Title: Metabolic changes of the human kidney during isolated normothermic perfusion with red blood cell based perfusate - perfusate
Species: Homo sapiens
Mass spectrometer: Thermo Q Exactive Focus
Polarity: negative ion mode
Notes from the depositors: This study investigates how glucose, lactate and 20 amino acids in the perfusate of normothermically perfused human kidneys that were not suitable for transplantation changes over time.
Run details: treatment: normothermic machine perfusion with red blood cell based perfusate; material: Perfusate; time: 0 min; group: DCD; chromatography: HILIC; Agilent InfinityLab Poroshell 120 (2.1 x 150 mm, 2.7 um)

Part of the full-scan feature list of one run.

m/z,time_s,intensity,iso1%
492.990,755,4.2e5,-
450.979,755,2.8e5,-
101.981,755,4.3e5,-
155.032,755,3.6e5,-
532.087,755,2.9e5,-
628.934,755,2.7e5,-
78.958,755,4.1e5,-
133.051,756,4.3e5,-
246.981,756,4.3e6,-
172.958,756,7.7e5,-
151.026,756,2.8e5,-
300.923,756,3.6e6,-
141.062,756,8.6e5,-
264.015,756,4.5e5,27
181.009,757,1.4e7,-
328.984,757,2.0e6,8
427.018,757,8.1e5,-
368.976,757,6.2e5,-
346.018,757,3.0e5,31
166.993,757,2.8e5,-
140.972,757,8.7e5,-
87.009,757,6.9e5,-
263.012,758,6.5e6,-
122.022,758,2.0e6,-
286.973,758,9.1e5,-
144.975,758,4.1e5,-
247.984,758,2.7e5,-
141.061,758,8.5e5,-
73.029,759,7.9e5,-
78.958,760,4.3e5,-
140.973,760,5.7e5,-
352.945,761,3.3e5,-
142.996,761,2.2e6,-
270.942,761,4.4e5,-
204.970,762,1.5e6,5
146.966,763,9.8e5,-
258.913,764,1.0e6,-
78.958,764,4.0e5,-
236.931,765,6.7e5,-
368.081,766,1.1e6,-
162.960,766,4.3e5,-
78.958,766,4.0e5,-
176.983,766,9.6e5,-
258.986,766,3.5e5,-
302.902,766,3.4e5,-
140.973,767,4.6e5,-
218.920,767,3.9e5,-
100.985,768,9.3e5,-
141.062,769,5.7e5,-
78.958,769,3.4e5,-
78.958,770,4.1e5,-
174.893,770,2.7e5,-
140.973,772,3.4e5,-
146.045,773,6.4e5,8
165.019,775,2.2e6,-
121.029,775,4.1e5,-
147.029,775,3.4e5,-
133.014,775,3.1e5,-
175.060,776,8.5e5,-
175.019,776,2.9e5,-
141.062,776,2.8e5,-
289.103,776,2.8e5,16
78.958,777,3.9e5,-
191.019,778,1.1e7,-
315.041,778,3.4e5,11
174.895,779,3.0e5,-
291.083,779,2.0e6,-
288.072,779,1.6e6,-
192.023,779,7.2e5,-
174.894,784,3.0e5,-
78.958,787,3.2e5,-
78.958,791,3.3e5,-
175.017,792,3.0e5,-
78.958,793,3.0e5,-
78.958,797,3.0e5,-
175.019,797,2.7e5,-
350.920,800,8.3e6,-
462.042,800,9.6e5,-
78.958,803,2.9e5,-
121.031,808,4.7e5,-
78.958,810,2.8e5,-
526.884,817,3.0e5,-
216.853,857,1.9e6,-
290.897,857,4.4e5,-
129.019,862,2.8e5,-
216.853,902,4.5e5,-
216.853,917,2.7e5,-
392.876,937,3.8e5,-
216.853,939,3.1e5,-
216.853,947,5.1e5,-
184.136,959,1.2e6,-
216.853,963,2.2e6,-
294.830,963,4.7e5,29
217.853,963,4.3e5,-
145.098,987,6.4e5,-
89.024,1010,9.6e5,-
119.035,1021,2.0e7,-
173.009,1028,8.6e5,-
99.006,1038,2.8e5,-
274.881,1055,6.3e6,-
216.853,1055,5.0e6,-
294.830,1055,1.4e6,25
217.853,1055,1.0e6,4
214.859,1055,5.1e5,-
235.973,1055,3.5e5,5
158.939,1055,3.3e5,-
134.894,1055,2.9e5,-
180.900,1055,2.8e5,10
275.881,1055,6.3e5,14
121.031,1076,6.4e5,-
120.038,1087,9.5e5,-
112.985,1109,6.6e5,-
227.004,1112,1.1e6,-
166.983,1117,2.2e6,-
156.001,1117,4.3e5,-
352.858,1124,3.3e5,-
156.998,1126,3.2e5,-
312.900,1131,3.9e5,-
234.923,1131,2.5e6,-
252.934,1131,2.2e6,-
330.911,1131,7.8e5,-
155.001,1132,8.6e6,-
284.919,1145,3.2e5,-
196.903,1147,4.1e5,-
347.101,1149,1.5e6,-
315.041,1152,1.2e6,-
194.905,1154,9.0e6,-
195.905,1154,1.5e6,7
192.911,1154,4.7e5,-
288.073,1160,2.4e6,-
291.083,1162,1.1e6,-
272.883,1162,7.1e5,-
286.078,1174,7.9e6,-
166.054,1174,3.5e6,-
289.104,1174,3.0e5,-
247.990,1193,4.4e5,-
287.081,1206,7.2e5,-
235.953,1217,1.1e6,-
172.958,1222,1.1e6,-
94.980,1233,4.6e6,-
115.007,1311,8.8e5,-
135.971,1314,4.4e5,-
115.007,1318,8.7e5,-
116.928,1334,2.4e6,-
115.007,1334,9.5e5,-
117.929,1334,2.8e5,-
115.007,1342,9.8e5,-
213.078,1350,5.4e5,-
147.093,1359,8.8e5,-
149.072,1360,3.8e5,-
133.077,1363,3.8e5,10
255.233,1366,2.7e6,17
138.013,1366,4.0e5,6
182.093,1367,7.8e5,-
109.040,1367,3.5e5,6
149.108,1367,3.3e5,-
186.103,1370,1.7e6,-
158.072,1370,6.7e5,8
216.853,1371,3.1e5,-
200.119,1372,4.9e5,-
212.075,1374,5.1e6,-
283.264,1374,1.4e6,-
115.007,1374,1.0e6,5
163.087,1374,4.3e5,-
82.030,1374,2.3e6,-
134.894,1374,1.0e6,-
73.029,1375,8.4e5,-
117.004,1380,3.8e5,-
136.891,1380,2.8e5,-
216.853,1417,7.4e5,-
121.029,1429,4.0e5,7
185.061,1429,3.4e5,11
213.056,1429,3.3e5,13
116.928,1429,3.9e6,-
134.894,1429,9.2e5,-
117.928,1429,4.7e5,7
349.073,1429,7.0e5,9
161.913,1430,2.3e6,-
146.966,1430,9.2e5,-
248.973,1431,2.0e6,2
124.984,1431,3.0e5,-
